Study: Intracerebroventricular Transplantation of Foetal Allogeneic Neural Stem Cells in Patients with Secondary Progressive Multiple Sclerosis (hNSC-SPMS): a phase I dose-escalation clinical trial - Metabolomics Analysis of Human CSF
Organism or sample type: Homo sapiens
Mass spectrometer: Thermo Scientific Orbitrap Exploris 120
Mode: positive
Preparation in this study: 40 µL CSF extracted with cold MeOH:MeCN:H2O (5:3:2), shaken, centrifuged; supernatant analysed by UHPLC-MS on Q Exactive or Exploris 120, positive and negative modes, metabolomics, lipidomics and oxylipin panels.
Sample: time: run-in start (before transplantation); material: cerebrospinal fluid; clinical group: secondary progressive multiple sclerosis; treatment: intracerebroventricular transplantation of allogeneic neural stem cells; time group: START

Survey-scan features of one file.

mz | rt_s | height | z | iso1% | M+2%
240.9526 | 36 | 6.1e4 | - | - | -
103.5517 | 36 | 7.6e5 | - | - | -
103.0534 | 36 | 6.8e5 | - | - | -
139.5273 | 36 | 6.3e5 | - | - | -
244.9467 | 36 | 5.4e5 | 1 | 18 | -
261.0054 | 36 | 4.2e5 | 1 | 24 | 34
103.0546 | 36 | 4.1e5 | - | - | -
82.0395 | 36 | 4.0e5 | - | - | -
118.0350 | 36 | 3.9e5 | - | - | -
97.5517 | 36 | 3.8e5 | - | - | -
239.9666 | 36 | 3.7e5 | - | - | -
143.9968 | 36 | 3.2e5 | - | - | -
242.6232 | 36 | 3.1e5 | - | - | -
93.0389 | 36 | 2.8e5 | - | - | -
257.9772 | 36 | 2.8e5 | - | - | -
99.5313 | 36 | 2.5e5 | - | - | -
317.0724 | 36 | 2.5e5 | - | - | -
97.0546 | 36 | 2.4e5 | - | - | -
400.9390 | 36 | 2.3e5 | - | - | -
107.0398 | 36 | 2.2e5 | - | - | -
140.5261 | 36 | 2.1e5 | - | - | -
119.0141 | 36 | 2.1e5 | - | - | -
270.0309 | 36 | 2.1e5 | - | - | -
103.5482 | 36 | 2.0e5 | - | - | -
103.5608 | 36 | 2.0e5 | - | - | -
282.0309 | 36 | 1.9e5 | - | - | -
182.9624 | 36 | 1.9e5 | - | - | -
111.0606 | 36 | 1.7e5 | - | - | -
245.9947 | 36 | 1.6e5 | - | - | -
425.9525 | 36 | 1.6e5 | - | - | -
87.5343 | 36 | 1.4e5 | - | - | -
239.0163 | 36 | 1.4e5 | - | - | -
318.9084 | 36 | 1.3e5 | - | - | -
231.0350 | 36 | 1.3e5 | - | - | -
341.9246 | 36 | 1.3e5 | - | - | -
140.0557 | 36 | 1.2e5 | - | - | -
269.0108 | 36 | 1.2e5 | - | - | -
284.0283 | 36 | 1.2e5 | - | - | -
355.9802 | 36 | 1.1e5 | - | - | -
402.9363 | 36 | 1.1e5 | - | - | -
268.9480 | 36 | 1.0e5 | - | - | -
170.0298 | 36 | 1.0e5 | - | - | -
340.9168 | 36 | 8.7e4 | - | - | -
303.0272 | 36 | 8.3e4 | - | - | -
112.5197 | 36 | 8.3e4 | - | - | -
206.0442 | 36 | 7.5e4 | - | - | -
221.6179 | 36 | 7.0e4 | - | - | -
201.9736 | 36 | 6.8e4 | - | - | -
508.1890 | 36 | 6.1e4 | - | - | -
170.0410 | 36 | 7.1e5 | - | - | -
168.0505 | 36 | 6.5e5 | 1 | 15 | 27
71.5307 | 36 | 4.6e5 | - | - | -
103.5426 | 36 | 4.1e5 | - | - | -
286.0259 | 36 | 2.5e5 | - | - | -
284.0802 | 36 | 2.2e5 | - | - | -
84.0115 | 36 | 2.1e5 | - | - | -
195.0621 | 36 | 2.1e5 | - | - | -
109.5607 | 36 | 1.8e5 | - | - | -
161.0294 | 36 | 1.7e5 | - | - | -
88.0233 | 36 | 1.6e5 | - | - | -
337.9696 | 36 | 1.6e5 | - | - | -
250.9605 | 36 | 1.5e5 | - | - | -
172.0454 | 36 | 1.5e5 | - | - | -
471.2077 | 36 | 1.4e5 | - | - | -
90.0454 | 36 | 1.4e5 | - | - | -
86.9927 | 36 | 1.4e5 | - | - | -
130.5221 | 36 | 1.3e5 | - | - | -
232.1727 | 36 | 1.2e5 | - | - | -
582.2076 | 36 | 1.1e5 | - | - | -
311.9716 | 36 | 1.0e5 | - | - | -
216.0003 | 36 | 9.9e4 | - | - | -
299.9641 | 36 | 9.2e4 | - | - | -
113.0398 | 36 | 8.4e4 | - | - | -
258.9632 | 36 | 7.5e4 | - | - | -
354.0820 | 36 | 7.1e4 | - | - | -
72.5294 | 36 | 7.0e4 | - | - | -
69.0316 | 36 | 7.0e4 | - | - | -
184.9609 | 36 | 6.7e4 | - | - | -
97.0533 | 36 | 3.7e5 | - | - | -
284.0215 | 36 | 3.5e5 | - | - | -
147.0251 | 36 | 3.2e5 | - | - | -
423.9551 | 36 | 3.0e5 | - | - | -
286.9585 | 36 | 3.0e5 | 1 | 32 | 50
98.0346 | 36 | 2.9e5 | - | - | -
156.0141 | 36 | 2.8e5 | - | - | -
108.0733 | 36 | 2.7e5 | - | - | -
309.9745 | 36 | 2.5e5 | - | - | -
84.0346 | 36 | 2.5e5 | - | - | -
103.0506 | 36 | 2.3e5 | - | - | -
243.0535 | 36 | 2.3e5 | - | - | -
280.5631 | 36 | 2.0e5 | - | - | -
92.5413 | 36 | 1.9e5 | - | - | -
91.5453 | 36 | 1.9e5 | - | - | -
128.5197 | 36 | 1.7e5 | - | - | -
92.5225 | 36 | 1.4e5 | - | - | -
114.5584 | 36 | 1.4e5 | - | - | -
149.5974 | 36 | 1.3e5 | - | - | -
242.9948 | 36 | 1.1e5 | - | - | -
192.0618 | 36 | 9.8e4 | - | - | -
85.5452 | 36 | 9.3e4 | - | - | -
286.0191 | 36 | 8.8e4 | - | - | -
99.0443 | 36 | 8.3e4 | - | - | -
177.0508 | 36 | 7.8e4 | - | - | -
159.0138 | 36 | 7.8e4 | - | - | -
399.2592 | 36 | 6.7e4 | - | - | -
124.0412 | 37 | 7.0e5 | - | - | -
156.0506 | 37 | 3.1e5 | 1 | 18 | -
218.1570 | 37 | 2.9e5 | - | - | -
165.0509 | 37 | 2.3e5 | - | - | -
142.0349 | 37 | 2.0e5 | - | - | -
134.0450 | 37 | 1.7e5 | - | - | -
92.5404 | 37 | 1.6e5 | - | - | -
76.0397 | 37 | 1.6e5 | - | - | -
317.5728 | 37 | 1.5e5 | - | - | -
164.0669 | 37 | 1.4e5 | - | - | -
281.0616 | 37 | 1.3e5 | - | - | -
80.5320 | 37 | 1.2e5 | - | - | -
73.0279 | 37 | 1.0e5 | - | - | -
249.9257 | 37 | 6.5e4 | - | - | -
158.0811 | 37 | 6.4e4 | - | - | -
155.5022 | 37 | 6.1e4 | - | - | -
325.0887 | 37 | 2.6e5 | - | - | -
80.0345 | 37 | 2.3e5 | - | - | -
130.0864 | 37 | 2.3e5 | - | - | -
116.0708 | 37 | 1.4e5 | - | - | -
174.0247 | 37 | 1.0e5 | - | - | -
224.9927 | 37 | 8.1e4 | - | - | -
203.0855 | 37 | 2.0e5 | - | - | -
133.0973 | 37 | 1.4e5 | - | - | -
215.0876 | 37 | 1.3e5 | - | - | -
291.9765 | 37 | 4.6e5 | 1 | 24 | 30
404.9229 | 37 | 4.1e5 | - | - | -
472.9104 | 37 | 3.0e5 | 1 | 42 | -
540.8982 | 37 | 2.3e5 | - | - | -
246.9449 | 37 | 7.3e4 | - | - | -
177.9961 | 38 | 2.8e5 | - | - | -
358.9299 | 38 | 1.8e5 | - | - | -
426.9172 | 38 | 1.8e5 | - | - | -
796.8485 | 38 | 1.5e5 | - | - | -
562.8925 | 38 | 1.3e5 | - | - | -
236.9068 | 38 | 1.2e5 | - | - | -
290.9425 | 38 | 1.1e5 | - | - | -
841.8431 | 38 | 1.0e5 | - | - | -
253.9098 | 38 | 7.9e4 | - | - | -
522.8999 | 38 | 7.7e5 | 1 | 36 | 28
749.3577 | 38 | 3.9e5 | - | - | -
624.3800 | 38 | 3.2e5 | - | - | -
304.8943 | 38 | 3.2e5 | - | - | -
817.3454 | 38 | 2.7e5 | - | - | -
646.8757 | 38 | 2.2e5 | - | - | -
681.3705 | 38 | 2.0e5 | - | - | -
728.8604 | 38 | 1.9e5 | - | - | -
440.8695 | 38 | 1.8e5 | - | - | -
372.8819 | 38 | 1.7e5 | - | - | -
772.3542 | 38 | 1.5e5 | - | - | -
953.3206 | 38 | 1.4e5 | - | - | -
806.8477 | 38 | 1.4e5 | - | - | -
508.8568 | 38 | 1.3e5 | - | - | -
782.8503 | 38 | 5.3e5 | 2 | 70 | -
850.8376 | 38 | 5.2e5 | 1 | 55 | -
714.8630 | 38 | 5.2e5 | 2 | 58 | -
918.8253 | 38 | 4.7e5 | 2 | 67 | -
589.8852 | 38 | 3.5e5 | - | - | -
885.3334 | 38 | 2.2e5 | - | - | -
722.8512 | 38 | 1.4e5 | - | - | -
708.1701 | 38 | 1.4e5 | - | - | -
900.8074 | 38 | 1.3e5 | - | - | -
494.9051 | 38 | 1.3e5 | - | - | -
288.9181 | 38 | 1.3e5 | - | - | -
576.8446 | 38 | 1.2e5 | - | - | -
185.1148 | 38 | 1.1e5 | - | - | -
366.1967 | 38 | 8.9e4 | - | - | -
760.3552 | 39 | 7.9e5 | 2 | 80 | -
963.8166 | 39 | 7.8e5 | 1 | 42 | -
726.3618 | 39 | 6.7e5 | 2 | 119 | -
692.3678 | 39 | 6.5e5 | 2 | 62 | -
794.3490 | 39 | 6.1e5 | 2 | 123 | -
828.3427 | 39 | 5.9e5 | 2 | 89 | -
658.3744 | 39 | 5.6e5 | - | - | -
930.3237 | 39 | 5.5e5 | 2 | 92 | -
862.3364 | 39 | 5.2e5 | 2 | 118 | -
896.3302 | 39 | 5.1e5 | 2 | 93 | -
767.8412 | 39 | 4.5e5 | - | - | -
964.3175 | 39 | 4.0e5 | 2 | 83 | -
869.8226 | 39 | 3.8e5 | - | - | -
835.8288 | 39 | 3.7e5 | - | - | -
288.9224 | 39 | 3.7e5 | - | - | -
220.9345 | 39 | 3.6e5 | - | - | -
298.1874 | 39 | 3.1e5 | - | - | -
424.8954 | 39 | 3.0e5 | - | - | -
696.8451 | 39 | 3.0e5 | - | - | -
851.3391 | 39 | 2.6e5 | 2 | 111 | -
903.8160 | 39 | 2.5e5 | - | - | -
560.8701 | 39 | 2.4e5 | - | - | -
628.8585 | 39 | 2.3e5 | - | - | -
337.0751 | 39 | 1.9e5 | - | - | -
764.8322 | 39 | 1.8e5 | - | - | -
768.3426 | 39 | 1.8e5 | - | - | -
166.0475 | 39 | 1.6e5 | - | - | -
463.0265 | 39 | 1.5e5 | - | - | -
874.3351 | 39 | 1.4e5 | 2 | 78 | -
395.0389 | 39 | 1.4e5 | - | - | -
263.0561 | 39 | 1.3e5 | - | - | -
106.0265 | 39 | 1.3e5 | - | - | -
599.0019 | 39 | 1.2e5 | - | - | -
644.8322 | 39 | 1.1e5 | - | - | -
582.8629 | 39 | 7.9e5 | - | - | -
907.3279 | 39 | 6.9e5 | 2 | 129 | -
650.8506 | 39 | 6.6e5 | - | - | -
846.8253 | 39 | 5.9e5 | - | - | -
941.3217 | 39 | 5.3e5 | - | - | -
873.8346 | 39 | 5.1e5 | 1 | 22 | -
733.8478 | 39 | 4.9e5 | 1 | 29 | -
601.3844 | 39 | 4.6e5 | 2 | 73 | -
174.9380 | 39 | 4.5e5 | - | - | -
801.8344 | 39 | 4.5e5 | 1 | 34 | -
699.8541 | 39 | 4.2e5 | - | - | -
840.8428 | 39 | 3.8e5 | - | - | -
914.8128 | 39 | 3.8e5 | - | - | -
146.1652 | 39 | 3.5e5 | - | - | -
411.0938 | 39 | 3.4e5 | - | - | -
854.8130 | 39 | 3.3e5 | - | - | -
381.2976 | 39 | 3.3e5 | - | - | -
321.2400 | 39 | 3.1e5 | - | - | -
832.8199 | 39 | 2.5e5 | - | - | -
79.0179 | 39 | 2.2e5 | - | - | -
779.8391 | 39 | 2.0e5 | - | - | -
937.8099 | 39 | 1.9e5 | - | - | -
356.9098 | 39 | 1.8e5 | - | - | -
677.3588 | 39 | 1.8e5 | - | - | -
474.9400 | 39 | 1.7e5 | - | - | -
406.9527 | 39 | 1.7e5 | - | - | -
259.0641 | 39 | 1.7e5 | - | - | -
160.1808 | 39 | 1.6e5 | - | - | -
531.0141 | 39 | 1.6e5 | - | - | -
802.3363 | 39 | 1.5e5 | 2 | 104 | -
467.1020 | 39 | 1.5e5 | - | - | -
666.9894 | 39 | 1.4e5 | - | - | -
836.3301 | 39 | 1.2e5 | - | - | -
649.1246 | 39 | 1.1e5 | - | - | -
711.8517 | 39 | 1.1e5 | - | - | -
122.0578 | 39 | 1.1e5 | - | - | -
310.9129 | 39 | 8.0e5 | - | - | -
191.0767 | 39 | 6.5e5 | - | - | -
293.2087 | 39 | 6.3e5 | - | - | -
560.1317 | 39 | 5.5e5 | - | - | -
365.1935 | 39 | 4.1e5 | - | - | -
327.0516 | 39 | 3.7e5 | - | - | -
244.9237 | 39 | 3.4e5 | - | - | -
707.1693 | 39 | 3.3e5 | - | - | -
169.0947 | 39 | 3.1e5 | - | - | -
291.1930 | 39 | 3.0e5 | - | - | -
106.9508 | 39 | 2.5e5 | - | - | -
160.9683 | 39 | 1.6e5 | - | - | -
575.1055 | 39 | 1.5e5 | - | - | -
709.1677 | 39 | 1.1e5 | - | - | -
205.1547 | 39 | 6.5e5 | - | - | -
561.1279 | 39 | 3.5e5 | 1 | 46 | -
200.0407 | 39 | 2.5e5 | - | - | -
287.0704 | 39 | 1.9e5 | - | - | -
203.2230 | 39 | 1.6e5 | - | - | -
319.2244 | 39 | 1.5e5 | - | - | -
493.2024 | 39 | 1.4e5 | - | - | -
161.1285 | 39 | 1.1e5 | - | - | -
598.7551 | 40 | 8.0e5 | - | - | -
234.8938 | 40 | 6.5e5 | - | - | -
278.8753 | 40 | 4.0e5 | - | - | -
441.1885 | 40 | 3.0e5 | - | - | -
211.1418 | 40 | 2.4e5 | - | - | -
694.6149 | 40 | 6.6e5 | - | - | -
692.6180 | 40 | 6.4e5 | - | - | -
408.7697 | 40 | 5.7e5 | - | - | -
454.7484 | 40 | 5.6e5 | - | - | -
638.6533 | 40 | 5.1e5 | - | - | -
150.9323 | 40 | 4.8e5 | - | - | -
580.6947 | 40 | 4.6e5 | - | - | -
406.7726 | 40 | 3.6e5 | - | - | -
632.6622 | 40 | 3.6e5 | - | - | -
350.8111 | 40 | 3.4e5 | - | - | -
410.7666 | 40 | 3.4e5 | - | - | -
810.5320 | 40 | 3.3e5 | - | - | -
512.7072 | 40 | 7.7e5 | - | - | -
224.8649 | 40 | 7.7e5 | - | - | -
752.5735 | 40 | 5.5e5 | - | - | -
328.8023 | 40 | 5.3e5 | - | - | -
750.5764 | 40 | 5.0e5 | - | - | -
466.7283 | 40 | 4.6e5 | - | - | -
396.7897 | 40 | 4.3e5 | - | - | -
696.6121 | 40 | 4.2e5 | - | - | -
524.6870 | 40 | 3.6e5 | - | - | -
468.7253 | 40 | 2.6e5 | - | - | -
464.7312 | 40 | 2.4e5 | - | - | -
514.7040 | 40 | 2.2e5 | - | - | -
792.4717 | 40 | 7.8e5 | - | - | -
494.6463 | 40 | 7.7e5 | - | - | -
554.6458 | 40 | 7.7e5 | - | - | -
340.7821 | 40 | 7.3e5 | - | - | -
666.5255 | 40 | 7.1e5 | - | - | -
506.6261 | 40 | 6.5e5 | - | - | -
610.5637 | 40 | 6.3e5 | - | - | -
400.7379 | 40 | 6.3e5 | - | - | -
458.6966 | 40 | 6.1e5 | - | - | -
790.4743 | 40 | 6.1e5 | - | - | -
722.4869 | 40 | 6.0e5 | - | - | -
504.6293 | 40 | 5.9e5 | - | - | -
662.5314 | 40 | 5.7e5 | - | - | -
514.6583 | 40 | 5.6e5 | - | - | -
724.4840 | 40 | 5.5e5 | - | - | -
516.6551 | 40 | 5.4e5 | - | - | -
620.5927 | 40 | 5.4e5 | - | - | -
378.7290 | 40 | 5.4e5 | - | - | -
562.6340 | 40 | 5.3e5 | - | - | -
794.4685 | 40 | 5.3e5 | - | - | -
274.7917 | 40 | 5.2e5 | - | - | -
504.6754 | 40 | 5.1e5 | - | - | -
282.8235 | 40 | 4.9e5 | - | - | -
668.5225 | 40 | 4.8e5 | - | - | -
396.7437 | 40 | 4.8e5 | - | - | -
280.8264 | 40 | 4.5e5 | - | - | -
508.6233 | 40 | 4.5e5 | - | - | -
338.7850 | 40 | 4.4e5 | - | - | -
564.5849 | 40 | 4.3e5 | - | - | -
572.6167 | 40 | 4.2e5 | - | - | -
142.9005 | 40 | 3.9e5 | - | - | -
444.6735 | 40 | 3.8e5 | - | - | -
328.7562 | 40 | 3.8e5 | - | - | -
214.8359 | 40 | 3.5e5 | - | - | -
602.5757 | 40 | 3.2e5 | - | - | -
612.5609 | 40 | 3.2e5 | - | - | -
502.6323 | 40 | 2.8e5 | - | - | -
526.6842 | 40 | 2.6e5 | - | - | -
496.6435 | 40 | 2.4e5 | - | - | -
720.4899 | 40 | 2.4e5 | - | - | -
554.6023 | 40 | 2.4e5 | - | - | -
112.8959 | 40 | 2.3e5 | - | - | -
320.7704 | 40 | 2.3e5 | - | - | -
620.5465 | 40 | 2.1e5 | - | - | -
374.9449 | 40 | 1.8e5 | - | - | -
436.6877 | 41 | 7.8e5 | - | - | -
366.9131 | 41 | 7.6e5 | - | - | -
502.8745 | 41 | 7.6e5 | - | - | -
364.9160 | 41 | 7.5e5 | - | - | -
390.7090 | 41 | 7.5e5 | - | - | -
328.9985 | 41 | 6.2e5 | - | - | -
552.6051 | 41 | 6.2e5 | - | - | -
271.0398 | 41 | 6.1e5 | - | - | -
424.8718 | 41 | 6.0e5 | - | - | -
482.8304 | 41 | 5.9e5 | - | - | -
544.6170 | 41 | 5.6e5 | - | - | -
308.9545 | 41 | 5.1e5 | - | - | -
386.7148 | 41 | 5.0e5 | - | - | -
332.7503 | 41 | 4.5e5 | - | - | -
250.9959 | 41 | 4.5e5 | - | - | -
450.6647 | 41 | 4.5e5 | - | - | -
185.0420 | 41 | 4.5e5 | - | - | -
422.8747 | 41 | 4.5e5 | - | - | -
540.7891 | 41 | 4.2e5 | - | - | -
484.8275 | 41 | 4.2e5 | - | - | -
506.8687 | 41 | 4.0e5 | - | - | -
212.8388 | 41 | 3.8e5 | - | - | -
316.9862 | 41 | 3.6e5 | - | - | -
622.5436 | 41 | 3.5e5 | - | - | -
562.5879 | 41 | 3.4e5 | - | - | -
600.7448 | 41 | 3.3e5 | - | - | -
566.5819 | 41 | 3.0e5 | - | - | -
542.7861 | 41 | 3.0e5 | - | - | -
796.4195 | 41 | 2.8e5 | - | - | -
624.5406 | 41 | 2.5e5 | - | - | -
538.7916 | 41 | 2.3e5 | - | - | -
368.9102 | 41 | 2.2e5 | - | - | -
426.8688 | 41 | 2.1e5 | - | - | -
602.7417 | 41 | 1.9e5 | - | - | -
170.9698 | 41 | 1.8e5 | - | - | -
842.3984 | 41 | 1.2e5 | - | - | -
156.0766 | 41 | 7.9e5 | - | - | -
728.6742 | 41 | 7.8e5 | - | - | -
152.0317 | 41 | 7.7e5 | - | - | -
550.8045 | 41 | 7.5e5 | - | - | -
846.5881 | 41 | 7.4e5 | - | - | -
786.6329 | 41 | 7.4e5 | - | - | -
221.0419 | 41 | 7.2e5 | - | - | -
608.7630 | 41 | 6.7e5 | - | - | -
786.4368 | 41 | 6.6e5 | - | - | -
788.6304 | 41 | 6.5e5 | - | - | -
730.6714 | 41 | 6.2e5 | - | - | -
778.4485 | 41 | 5.7e5 | - | - | -
666.7215 | 41 | 5.7e5 | - | - | -
164.0293 | 41 | 5.6e5 | - | - | -
726.6770 | 41 | 5.6e5 | - | - | -
784.6358 | 41 | 5.2e5 | - | - | -
842.5941 | 41 | 5.1e5 | - | - | -
848.5851 | 41 | 5.1e5 | - | - | -
904.5469 | 41 | 4.8e5 | - | - | -
798.4165 | 41 | 4.3e5 | - | - | -
902.5496 | 41 | 4.1e5 | - | - | -
480.8332 | 41 | 4.0e5 | - | - | -
510.8165 | 41 | 3.8e5 | - | - | -
189.1344 | 41 | 3.8e5 | - | - | -
788.4336 | 41 | 3.5e5 | - | - | -
674.7095 | 41 | 3.4e5 | - | - | -
